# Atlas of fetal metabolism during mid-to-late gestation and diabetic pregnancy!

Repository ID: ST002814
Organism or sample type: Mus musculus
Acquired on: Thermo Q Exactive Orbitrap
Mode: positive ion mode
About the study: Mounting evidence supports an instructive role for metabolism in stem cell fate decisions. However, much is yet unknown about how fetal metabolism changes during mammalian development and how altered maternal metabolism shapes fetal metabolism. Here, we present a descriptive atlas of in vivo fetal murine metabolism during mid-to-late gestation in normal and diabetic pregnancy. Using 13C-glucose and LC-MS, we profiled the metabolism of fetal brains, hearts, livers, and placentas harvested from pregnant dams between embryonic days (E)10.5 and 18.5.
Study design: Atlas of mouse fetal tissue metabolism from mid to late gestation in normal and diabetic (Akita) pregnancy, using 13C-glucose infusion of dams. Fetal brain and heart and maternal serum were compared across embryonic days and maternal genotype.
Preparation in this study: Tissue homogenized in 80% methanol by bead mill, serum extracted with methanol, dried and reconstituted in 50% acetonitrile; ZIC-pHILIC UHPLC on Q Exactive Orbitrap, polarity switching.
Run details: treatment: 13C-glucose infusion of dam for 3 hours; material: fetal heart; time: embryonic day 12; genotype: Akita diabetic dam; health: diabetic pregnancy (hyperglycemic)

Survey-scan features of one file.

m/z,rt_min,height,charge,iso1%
324.9082,16.61,8.4e3,-,-
147.1687,16.72,5.4e3,-,-
774.7164,16.78,5.6e3,-,-
252.1443,16.78,5.0e3,-,-
128.0709,16.78,4.7e3,-,-
728.6910,16.83,1.5e4,-,-
690.7345,16.83,9.7e3,-,-
812.6729,16.83,9.3e3,-,-
340.8049,16.83,7.4e3,-,-
526.7169,16.83,6.4e3,-,-
714.7159,16.83,6.3e3,-,-
157.9797,16.83,4.9e3,-,-
606.7530,16.89,3.3e4,-,-
460.7701,16.89,2.4e4,-,-
422.8144,16.89,1.9e4,-,-
644.7084,16.89,1.7e4,-,-
362.8116,16.89,1.5e4,-,-
522.7710,16.89,1.5e4,-,-
544.7526,16.89,1.5e4,-,-
398.7710,16.89,1.4e4,-,-
608.7511,16.89,1.1e4,-,-
566.7345,16.89,9.5e3,-,-
630.7330,16.89,9.0e3,-,-
646.7069,16.89,8.6e3,-,-
482.7533,16.89,8.3e3,-,-
750.6726,16.89,8.2e3,-,-
706.7080,16.89,8.0e3,-,-
730.6887,16.89,7.1e3,-,-
508.7952,16.89,5.7e3,-,-
432.2379,16.89,5.3e3,-,-
530.7769,16.89,5.0e3,-,-
113.1078,16.89,4.3e3,-,-
298.8135,16.95,8.6e4,-,-
360.8138,16.95,5.3e4,-,-
276.8316,16.95,5.2e4,-,-
240.8865,16.95,2.9e4,-,-
338.8320,16.95,2.7e4,-,-
232.8419,16.95,2.6e4,-,-
376.7878,16.95,2.2e4,-,-
300.8116,16.95,2.1e4,-,-
622.7270,16.95,1.8e4,-,-
314.7873,16.95,1.6e4,-,-
278.8299,16.95,1.3e4,-,-
422.7778,16.95,1.1e4,-,-
420.7518,16.95,9.7e3,-,-
354.7800,16.95,9.6e3,-,-
462.7686,16.95,9.5e3,-,-
516.8437,16.95,7.9e3,-,-
378.7855,16.95,7.5e3,-,-
234.8399,16.95,7.0e3,-,-
360.8295,16.95,6.9e3,-,-
180.8717,16.95,6.7e3,-,-
184.0732,16.95,6.4e3,-,-
242.8849,16.95,6.4e3,-,-
279.0933,16.95,5.8e3,-,-
426.8006,16.95,5.4e3,-,-
544.7158,16.95,4.9e3,-,-
340.8308,17.01,2.0e4,-,-
250.8435,17.01,1.9e4,-,-
172.9196,17.01,1.8e4,-,-
316.8152,17.01,1.7e4,-,-
356.8052,17.01,1.3e4,-,-
320.8369,17.01,1.2e4,-,-
254.8650,17.01,1.1e4,-,-
438.7522,17.01,9.6e3,-,-
212.8521,17.01,8.6e3,-,-
332.7890,17.01,8.2e3,-,-
216.9095,17.01,7.7e3,-,-
304.8628,17.01,6.7e3,-,-
282.8808,17.01,6.3e3,-,-
344.8549,17.01,6.3e3,-,-
183.9194,17.01,5.4e3,-,-
151.0867,17.01,5.1e3,-,-
101.0715,17.01,3.9e3,-,-
194.8772,17.07,2.7e4,-,-
218.8918,17.07,2.0e4,-,-
238.8911,17.07,1.8e4,-,-
152.9203,17.07,1.7e4,-,-
274.8584,17.07,1.3e4,-,-
406.8032,17.07,1.1e4,-,-
488.7472,17.07,6.0e3,-,-
528.7414,17.07,5.6e3,-,-
274.8262,17.07,5.1e3,-,-
212.9120,17.07,4.8e3,-,-
234.8700,17.13,3.6e4,-,-
300.8414,17.13,2.4e4,-,-
137.9804,17.13,1.9e4,-,-
258.8844,17.13,1.9e4,-,-
196.8784,17.13,1.7e4,-,-
174.8962,17.13,1.3e4,-,-
390.8290,17.13,8.7e3,-,-
500.8696,17.13,8.1e3,-,-
212.1382,17.13,7.7e3,-,-
220.8897,17.13,7.2e3,-,-
218.8601,17.13,6.9e3,-,-
244.9252,17.13,6.9e3,-,-
316.8683,17.13,6.1e3,-,-
258.8525,17.13,5.9e3,-,-
235.9034,17.13,5.7e3,-,-
512.7677,17.13,4.6e3,-,-
